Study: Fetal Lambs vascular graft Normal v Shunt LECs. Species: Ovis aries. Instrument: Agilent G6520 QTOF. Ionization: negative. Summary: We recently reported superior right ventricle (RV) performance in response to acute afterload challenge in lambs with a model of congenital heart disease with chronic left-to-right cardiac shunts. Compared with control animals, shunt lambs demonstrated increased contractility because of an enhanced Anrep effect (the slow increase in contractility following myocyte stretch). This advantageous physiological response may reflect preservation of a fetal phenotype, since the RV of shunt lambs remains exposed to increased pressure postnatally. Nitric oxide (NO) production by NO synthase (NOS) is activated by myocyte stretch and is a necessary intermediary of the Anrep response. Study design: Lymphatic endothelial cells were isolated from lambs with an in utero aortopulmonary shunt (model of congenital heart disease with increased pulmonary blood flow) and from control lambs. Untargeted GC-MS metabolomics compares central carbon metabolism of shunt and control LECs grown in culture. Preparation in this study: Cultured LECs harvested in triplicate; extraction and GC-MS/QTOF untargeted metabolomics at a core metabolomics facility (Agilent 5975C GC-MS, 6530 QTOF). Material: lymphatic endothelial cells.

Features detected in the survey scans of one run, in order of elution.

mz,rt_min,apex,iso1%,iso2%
522.849,13.54,1.6e3,-,-
860.043,13.54,1.3e3,-,-
401.870,13.56,4.1e3,-,-
322.888,13.56,1.6e3,-,-
666.281,13.56,1.5e3,-,-
280.897,13.56,1.4e3,-,-
560.826,13.56,1.4e3,-,-
453.848,13.57,2.2e3,-,-
244.963,13.57,1.5e3,-,-
605.998,13.57,1.4e3,-,-
613.798,13.59,2.6e3,-,-
223.019,13.59,1.4e3,-,-
116.962,13.61,3.3e3,-,-
454.874,13.61,2.4e3,-,-
507.834,13.61,1.9e3,-,-
300.988,13.62,1.4e3,-,-
207.007,13.66,3.3e3,-,-
268.923,13.66,1.7e3,-,-
189.943,13.67,2.4e3,-,-
190.950,13.67,2.1e3,-,-
348.386,13.67,1.7e3,-,-
310.875,13.67,1.5e3,-,-
218.986,13.67,1.3e3,-,-
580.296,13.67,1.3e3,-,-
156.955,13.71,1.8e3,-,-
946.666,13.71,1.4e3,-,-
335.898,13.72,1.8e3,-,-
352.862,13.72,1.7e3,-,-
392.852,13.74,1.4e3,-,-
244.962,13.76,1.8e3,-,-
98.952,13.76,1.5e3,-,-
249.015,13.77,2.2e3,-,-
192.995,13.77,1.9e3,-,-
412.819,13.79,1.5e3,-,-
295.906,13.81,2.4e3,-,-
179.009,13.81,1.9e3,-,-
212.937,13.81,1.5e3,-,-
242.957,13.82,3.8e3,-,-
157.123,13.82,3.1e3,-,-
235.009,13.82,2.5e3,-,-
348.907,13.82,2.0e3,-,-
392.933,13.82,1.3e3,-,-
402.787,13.87,1.6e3,-,-
192.992,13.89,2.0e3,-,-
244.964,13.89,2.0e3,-,-
402.873,13.89,1.9e3,-,-
172.959,13.91,2.0e3,-,-
171.136,13.91,1.4e3,-,-
368.883,13.91,1.4e3,-,-
256.235,13.94,1.3e3,-,-
162.961,14.01,4.3e3,-,-
416.892,14.01,2.6e3,-,-
249.011,14.11,2.4e3,-,-
248.973,14.12,5.0e3,-,-
221.020,14.16,4.9e3,-,-
256.904,14.17,1.8e3,-,-
190.947,14.17,1.6e3,-,-
179.008,14.22,1.5e3,-,-
401.867,14.26,2.1e3,-,-
414.806,14.26,1.4e3,-,-
402.792,14.27,1.5e3,-,-
181.005,14.31,1.7e3,-,-
212.936,14.31,1.3e3,-,-
180.861,14.32,1.3e3,-,-
522.812,14.34,1.6e3,-,-
263.037,14.34,1.5e3,-,-
605.991,14.34,1.4e3,-,-
256.907,14.37,1.3e3,-,-
204.966,14.42,2.6e3,-,-
628.769,14.42,2.3e3,-,-
355.871,14.42,1.5e3,-,-
254.900,14.44,2.8e3,19,-
408.850,14.44,2.1e3,-,-
174.828,14.46,1.4e3,-,-
840.698,14.49,1.6e3,-,-
252.903,14.51,2.1e3,-,-
244.962,14.51,1.7e3,-,-
256.902,14.51,1.7e3,-,-
522.806,14.52,2.5e3,-,-
249.011,14.52,2.3e3,-,-
472.824,14.52,1.3e3,-,-
192.996,14.57,2.1e3,-,-
256.899,14.57,2.0e3,-,-
605.996,14.57,1.9e3,-,-
168.835,14.61,2.7e3,-,-
519.878,14.61,2.1e3,-,-
221.020,14.62,4.8e3,-,-
479.884,14.62,4.0e3,-,-
207.067,14.62,2.8e3,-,-
307.950,14.64,4.6e3,-,-
413.912,14.64,3.8e3,-,-
492.932,14.64,2.0e3,-,-
535.852,14.64,1.6e3,-,-
263.949,14.66,3.2e3,-,-
243.996,14.66,3.0e3,-,-
222.016,14.66,3.0e3,-,-
181.960,14.66,1.5e3,-,-
329.931,14.66,1.4e3,-,-
605.993,14.66,1.3e3,-,-
321.965,14.66,1.3e3,-,-
303.012,14.67,4.9e3,-,-
183.975,14.67,3.2e3,-,-
389.896,14.67,3.1e3,-,-
495.860,14.67,2.6e3,-,-
189.931,14.67,2.6e3,-,-
452.940,14.67,2.0e3,-,-
223.969,14.67,1.5e3,-,-
558.904,14.67,1.4e3,-,-
201.986,14.69,4.3e3,-,-
346.976,14.69,3.3e3,-,-
429.887,14.69,2.9e3,-,-
283.931,14.69,2.7e3,-,-
263.036,14.69,2.2e3,-,-
386.969,14.69,2.2e3,-,-
598.898,14.69,1.4e3,-,-
468.912,14.69,1.3e3,-,-
323.924,14.71,2.5e3,-,-
508.906,14.71,1.4e3,-,-
362.949,14.71,1.3e3,-,-
433.293,14.72,1.4e3,-,-
442.108,14.74,1.5e3,-,-
154.946,14.76,2.6e3,-,-
220.937,14.76,1.3e3,-,-
242.963,14.77,2.8e3,-,-
400.791,14.77,1.7e3,-,-
162.961,14.79,1.8e3,-,-
260.883,14.82,1.5e3,-,-
472.818,14.84,2.6e3,-,-
220.933,14.89,1.3e3,-,-
372.021,14.91,3.5e3,21,-
366.014,14.91,2.4e3,-,-
387.995,14.91,2.3e3,-,-
272.088,14.91,2.2e3,23,-
409.975,14.91,1.8e3,-,-
493.959,14.91,1.4e3,-,-
344.030,14.92,2.7e3,-,-
394.004,14.92,2.2e3,-,-
409.979,14.92,1.6e3,-,-
881.031,14.99,1.3e3,-,-
164.983,15.01,1.4e3,-,-
706.999,15.01,1.3e3,-,-
474.819,15.01,1.3e3,-,-
217.002,15.02,2.9e3,-,-
179.013,15.02,1.6e3,-,-
82.975,15.02,1.6e3,-,-
414.811,15.02,1.6e3,-,-
578.771,15.04,1.4e3,-,-
171.138,15.06,1.9e3,-,-
254.897,15.11,2.5e3,-,-
258.916,15.11,1.5e3,-,-
179.012,15.14,1.8e3,-,-
472.813,15.16,2.8e3,-,-
312.877,15.16,1.4e3,-,-
235.005,15.17,3.8e3,-,-
295.040,15.17,3.0e3,-,-
154.942,15.21,2.5e3,-,-
244.960,15.21,2.1e3,-,-
180.952,15.22,1.5e3,-,-
408.850,15.22,1.3e3,-,-
412.816,15.26,1.6e3,-,-
222.889,15.26,1.5e3,-,-
328.851,15.26,1.5e3,-,-
393.001,15.26,1.5e3,-,-
256.236,15.26,1.4e3,-,-
267.088,15.26,1.4e3,-,-
536.961,15.26,1.3e3,-,-
392.007,15.27,2.3e3,-,-
415.022,15.27,1.9e3,28,-
605.998,15.27,1.4e3,-,-
259.125,15.27,1.3e3,-,-
496.967,15.29,1.9e3,-,-
393.007,15.29,1.4e3,-,-
538.778,15.31,2.1e3,-,-
480.992,15.31,1.6e3,-,-
192.993,15.32,2.3e3,-,-
430.994,15.32,1.5e3,-,-
424.832,15.32,1.3e3,-,-
154.945,15.34,2.9e3,-,-
256.897,15.34,1.7e3,-,-
554.753,15.39,2.0e3,-,-
367.047,15.41,1.8e3,-,-
351.011,15.42,2.9e3,-,-
351.074,15.42,2.0e3,-,-
329.031,15.44,3.8e3,-,-
329.091,15.44,3.0e3,20,-
389.057,15.44,2.9e3,20,-
206.912,15.44,2.5e3,-,-
240.969,15.46,3.8e3,-,-
329.087,15.46,3.2e3,-,-
154.915,15.46,2.0e3,-,-
286.912,15.46,1.3e3,-,-
384.818,15.46,1.3e3,-,-
162.962,15.47,1.3e3,-,-
328.851,15.49,1.8e3,-,-
414.808,15.52,1.5e3,-,-
199.170,15.52,1.4e3,-,-
210.029,15.54,1.3e3,-,-
232.010,15.56,2.9e3,-,-
554.753,15.56,1.8e3,-,-
187.098,15.56,1.3e3,-,-
161.045,15.57,4.2e3,-,-
254.899,15.57,2.4e3,-,-
398.796,15.57,1.9e3,-,-
179.013,15.57,1.6e3,-,-
504.759,15.57,1.5e3,-,-
235.008,15.59,3.7e3,12,-
400.848,15.59,1.9e3,-,-
881.024,15.59,1.6e3,-,-
147.028,15.61,2.7e3,-,-
192.997,15.61,2.4e3,-,-
260.880,15.62,4.6e3,-,-
448.790,15.62,3.9e3,-,-
382.818,15.62,3.0e3,-,-
488.783,15.62,2.1e3,-,-
222.892,15.62,1.9e3,-,-
131.035,15.62,1.8e3,-,-
165.016,15.62,1.6e3,-,-
657.103,15.64,1.9e3,-,-
673.073,15.66,1.9e3,-,-
464.767,15.66,1.4e3,-,-
635.121,15.67,4.2e3,-,-
382.871,15.67,1.7e3,-,-
115.004,15.69,4.3e3,-,-
342.825,15.69,4.3e3,-,-
154.976,15.69,3.1e3,-,-
73.030,15.69,2.2e3,-,-
464.763,15.69,1.8e3,-,-
695.056,15.69,1.4e3,-,-
244.961,15.71,3.1e3,-,-
260.936,15.71,2.5e3,-,-
179.009,15.71,1.9e3,-,-
322.043,15.72,1.6e3,-,-
202.071,15.84,3.1e3,-,-
763.917,15.84,1.9e3,-,-
171.138,15.84,1.8e3,-,-
433.293,15.84,1.6e3,33,-
725.951,15.86,4.8e3,-,-
303.033,15.86,3.0e3,-,-
647.534,15.86,3.0e3,67,-
674.004,15.86,2.4e3,-,-
741.926,15.86,2.4e3,29,-
666.517,15.86,1.9e3,-,-
658.532,15.86,1.9e3,73,-
961.572,15.86,1.8e3,60,-
680.007,15.86,1.8e3,41,-
793.957,15.86,1.7e3,-,-
156.976,15.86,1.7e3,-,-
585.048,15.86,1.7e3,-,-
669.015,15.87,3.7e3,43,-
655.021,15.87,3.6e3,42,-
628.556,15.87,3.5e3,-,-
111.020,15.87,3.0e3,-,-
693.998,15.87,2.7e3,-,-
719.939,15.87,1.8e3,-,-
969.552,15.87,1.8e3,62,-
809.928,15.87,1.7e3,-,-
156.980,15.87,1.7e3,-,-
384.980,15.87,1.4e3,-,-
991.533,15.87,1.3e3,74,-
639.047,15.89,4.3e3,42,-
677.003,15.89,3.4e3,49,-
771.973,15.89,3.0e3,33,-
787.949,15.89,2.9e3,-,-
684.991,15.89,2.7e3,44,-
283.039,15.89,1.9e3,-,-
809.937,15.89,1.9e3,-,-
666.508,15.89,1.8e3,49,-
831.914,15.89,1.5e3,-,-
972.555,15.89,1.4e3,70,-
1015.986,15.89,1.4e3,-,-
279.235,15.91,2.4e3,-,-
252.902,15.91,2.0e3,-,-
706.989,15.92,2.7e3,32,-
414.812,15.92,1.7e3,-,-
171.065,15.94,3.0e3,-,-
587.030,15.96,4.2e3,19,-
823.919,15.96,3.0e3,-,-
171.068,15.96,2.5e3,-,-
839.889,15.96,1.3e3,-,-
785.960,15.97,3.7e3,30,-
603.002,15.97,2.6e3,29,-
801.934,15.97,2.4e3,-,-
769.985,15.97,1.9e3,39,-
127.076,15.97,1.7e3,-,-
624.983,15.97,1.5e3,-,-
362.818,15.99,2.4e3,-,-
241.007,16.01,3.2e3,-,-
866.006,16.01,1.5e3,-,-
256.892,16.02,3.0e3,-,-
402.805,16.02,2.2e3,-,-
352.841,16.02,1.8e3,-,-
158.933,16.04,4.4e3,-,-
398.791,16.04,3.8e3,-,-
346.839,16.04,2.5e3,-,-
280.876,16.04,1.8e3,-,-
386.827,16.04,1.3e3,-,-
378.971,16.06,2.9e3,-,-
380.821,16.06,1.9e3,-,-
378.800,16.06,1.6e3,-,-
382.812,16.07,2.5e3,-,-
236.909,16.07,1.8e3,-,-
316.843,16.07,1.5e3,-,-
356.989,16.09,3.9e3,-,-
172.956,16.09,3.4e3,-,-
154.942,16.09,2.8e3,-,-
120.939,16.09,2.6e3,-,-
394.946,16.09,1.9e3,-,-
576.691,16.09,1.9e3,-,-
260.027,16.09,1.7e3,-,-
556.697,16.09,1.3e3,-,-
290.954,16.09,1.3e3,-,-
171.006,16.11,4.7e3,-,-
278.846,16.11,2.6e3,-,-
290.845,16.11,1.9e3,-,-
274.871,16.11,1.9e3,-,-
554.703,16.12,1.7e3,-,-
240.968,16.14,3.8e3,-,-
396.800,16.14,3.7e3,-,-
200.945,16.14,3.2e3,-,-
137.022,16.14,2.1e3,-,-
296.848,16.14,1.7e3,-,-
336.858,16.16,3.1e3,-,-
192.996,16.16,2.3e3,-,-
504.746,16.16,1.7e3,-,-
416.800,16.16,1.7e3,-,-
280.873,16.16,1.5e3,-,-
238.892,16.17,3.4e3,-,-
252.896,16.17,3.2e3,-,-
378.795,16.17,1.7e3,-,-
146.045,16.17,1.3e3,-,-
456.805,16.19,1.6e3,-,-
418.783,16.21,4.1e3,-,-
414.781,16.21,2.6e3,-,-
608.632,16.21,2.0e3,-,-
254.879,16.22,4.7e3,-,-
137.024,16.22,1.8e3,-,-
434.754,16.24,4.8e3,-,-
494.762,16.24,2.3e3,-,-
592.717,16.24,1.6e3,-,-
520.721,16.24,1.5e3,-,-
454.746,16.24,1.4e3,-,-
516.743,16.26,1.4e3,-,-
384.990,16.27,3.7e3,-,-
472.783,16.27,3.6e3,-,-
358.839,16.27,2.6e3,-,-
376.812,16.27,1.4e3,-,-
520.910,16.29,1.8e3,-,-
192.885,16.29,1.6e3,-,-
624.664,16.29,1.3e3,-,-
400.964,16.31,3.0e3,-,-
294.820,16.31,2.6e3,-,-
504.735,16.31,1.7e3,-,-
572.671,16.31,1.5e3,-,-
134.875,16.31,1.3e3,-,-
176.919,16.31,1.3e3,-,-
264.035,16.32,1.4e3,-,-
498.922,16.32,1.4e3,-,-
450.728,16.34,4.2e3,-,-
218.909,16.34,3.4e3,-,-
452.727,16.34,1.7e3,-,-
354.836,16.34,1.5e3,-,-
216.996,16.36,3.4e3,-,-
414.776,16.36,3.2e3,-,-
194.931,16.36,2.6e3,-,-
378.799,16.36,1.6e3,-,-
136.915,16.37,4.7e3,-,-
368.808,16.37,2.4e3,-,-
190.883,16.39,3.3e3,-,-
510.736,16.39,3.0e3,-,-
526.712,16.39,2.3e3,-,-
504.731,16.39,2.3e3,-,-
570.678,16.39,1.9e3,-,-
392.788,16.39,1.6e3,-,-
646.660,16.39,1.5e3,-,-
506.718,16.39,1.4e3,-,-
416.793,16.39,1.3e3,-,-
268.861,16.39,1.3e3,-,-
588.651,16.39,1.3e3,-,-
412.783,16.41,4.0e3,-,-
192.995,16.41,2.6e3,-,-
548.693,16.41,2.3e3,-,-
592.657,16.41,2.3e3,-,-
532.717,16.41,1.9e3,-,-
523.044,16.41,1.6e3,-,-
630.683,16.41,1.4e3,-,-
426.765,16.41,1.3e3,-,-
374.814,16.42,4.9e3,-,-
488.755,16.42,4.4e3,-,-
308.796,16.42,4.1e3,-,-
352.834,16.42,4.1e3,-,-
234.882,16.42,3.6e3,-,-
425.079,16.42,2.8e3,-,-
490.742,16.42,2.2e3,-,-
290.848,16.42,2.0e3,-,-
332.824,16.42,1.8e3,-,-
258.855,16.42,1.4e3,-,-
312.820,16.42,1.3e3,-,-
156.990,16.42,1.3e3,-,-
428.748,16.44,3.3e3,-,-
270.841,16.44,2.5e3,-,-
